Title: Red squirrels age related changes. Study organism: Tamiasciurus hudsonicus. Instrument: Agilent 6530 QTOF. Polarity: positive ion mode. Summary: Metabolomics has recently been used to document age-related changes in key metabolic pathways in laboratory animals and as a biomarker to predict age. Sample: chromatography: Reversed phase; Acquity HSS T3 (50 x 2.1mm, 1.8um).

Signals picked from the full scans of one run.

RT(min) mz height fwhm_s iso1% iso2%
25.00 436.777 1.8e4 6 57 -
25.00 842.563 3.2e3 4 78 -
25.00 853.569 3.2e3 4 107 -
25.00 752.558 8.9e3 5 50 25
25.00 127.957 5.8e3 8 - -
25.00 756.592 5.6e3 6 - -
25.00 779.576 3.2e3 4 - -
25.01 168.982 2.1e4 8 17 6
25.01 99.969 9.9e3 8 - -
25.01 814.555 7.9e3 4 55 -
25.01 173.962 4.6e3 8 - -
25.01 822.579 3.4e3 5 59 80
25.01 838.595 3.2e3 4 - -
25.01 142.990 3.2e3 8 - -
25.02 84.960 2.0e4 8 - -
25.02 798.599 1.7e4 5 57 -
25.02 145.954 1.2e4 8 9 15
25.02 140.995 8.2e3 8 - -
25.02 182.970 3.7e3 8 - -
25.02 167.010 3.4e3 8 - -
25.02 587.466 3.2e3 4 - -
25.03 745.618 1.5e4 5 - -
25.03 820.585 8.7e3 7 50 -
25.03 807.580 4.0e3 9 - -
25.03 116.986 3.7e3 9 - -
25.03 101.965 3.6e3 8 - -
25.03 404.781 3.2e3 4 50 -
25.04 504.347 5.5e3 3 32 -
25.04 781.588 3.6e3 3 - -
25.04 802.570 3.1e3 10 - -
25.04 841.573 3.1e3 8 67 -
25.05 809.064 4.1e3 8 55 -
25.05 826.555 4.6e3 12 - -
25.06 433.762 4.3e3 4 - -
25.06 432.762 3.1e3 4 58 -
25.07 829.570 1.2e4 3 105 -
25.07 361.168 5.5e3 5 - -
25.07 433.766 4.6e3 6 - -
25.08 718.575 1.4e4 5 47 12
25.08 838.566 5.8e3 3 100 -
25.10 818.072 8.2e3 6 36 -
25.10 827.066 3.9e3 13 101 -
25.19 805.572 1.9e4 6 100 -
25.19 744.558 1.9e4 4 49 12
25.19 814.563 9.6e3 5 77 -
25.19 827.571 3.5e3 8 - -
25.20 821.619 5.4e3 6 - -
25.20 434.277 5.3e3 7 55 -
25.20 506.361 1.4e4 8 32 6
25.20 337.168 7.7e3 7 19 40
25.20 421.764 6.3e3 8 54 -
25.20 420.764 3.9e3 7 60 -
25.21 831.626 8.9e3 8 - -
25.21 821.077 3.2e3 11 - -
25.22 833.588 1.5e4 9 - -
25.22 424.782 5.5e3 7 47 -
25.22 870.556 3.3e3 11 67 36
25.23 782.588 1.2e4 6 54 -
25.23 839.611 5.8e3 5 - -
25.23 834.087 4.8e3 6 - -
25.23 840.066 3.0e3 7 42 -
25.24 830.582 5.7e3 6 88 -
25.24 804.578 4.0e3 8 - -
25.24 379.772 3.1e3 6 48 -
25.25 742.572 1.5e4 5 41 -
25.25 437.785 9.7e3 5 63 -
25.25 771.634 9.8e3 5 53 -
25.26 793.608 4.8e3 8 - -
25.27 766.572 2.1e4 6 48 -
25.27 784.587 4.8e3 18 - -
25.28 816.588 1.2e4 5 66 -
25.28 783.584 4.6e3 7 - -
25.28 391.771 4.1e3 6 64 -
25.29 758.579 6.6e3 9 - -
25.30 814.617 8.1e3 5 - -
25.30 752.558 7.2e3 6 56 -
25.30 759.600 4.3e3 6 - -
25.30 406.777 4.2e3 6 49 -
25.30 815.607 3.8e3 5 - -
25.30 724.524 3.0e3 5 51 -
25.30 702.544 6.4e3 6 60 22
25.31 429.373 6.1e3 7 - -
25.31 785.625 3.4e3 4 - -
25.32 782.577 8.8e3 4 - -
25.32 866.546 5.1e3 10 61 -
25.32 876.569 3.6e3 12 59 -
25.32 824.607 3.6e3 7 - -
25.32 781.583 3.0e3 6 - -
25.33 818.603 2.2e4 7 - -
25.34 842.602 6.1e3 6 63 30
25.34 780.565 5.1e3 9 - -
25.34 909.741 3.9e3 5 69 60
25.35 671.574 9.6e3 5 48 23
25.35 905.756 8.4e3 5 64 -
25.35 840.581 7.8e3 10 59 -
25.35 821.618 6.2e3 4 - -
25.35 685.555 5.5e3 5 50 -
25.35 907.769 5.5e3 5 63 -
25.35 669.560 5.0e3 4 58 -
25.35 901.724 4.2e3 5 65 -
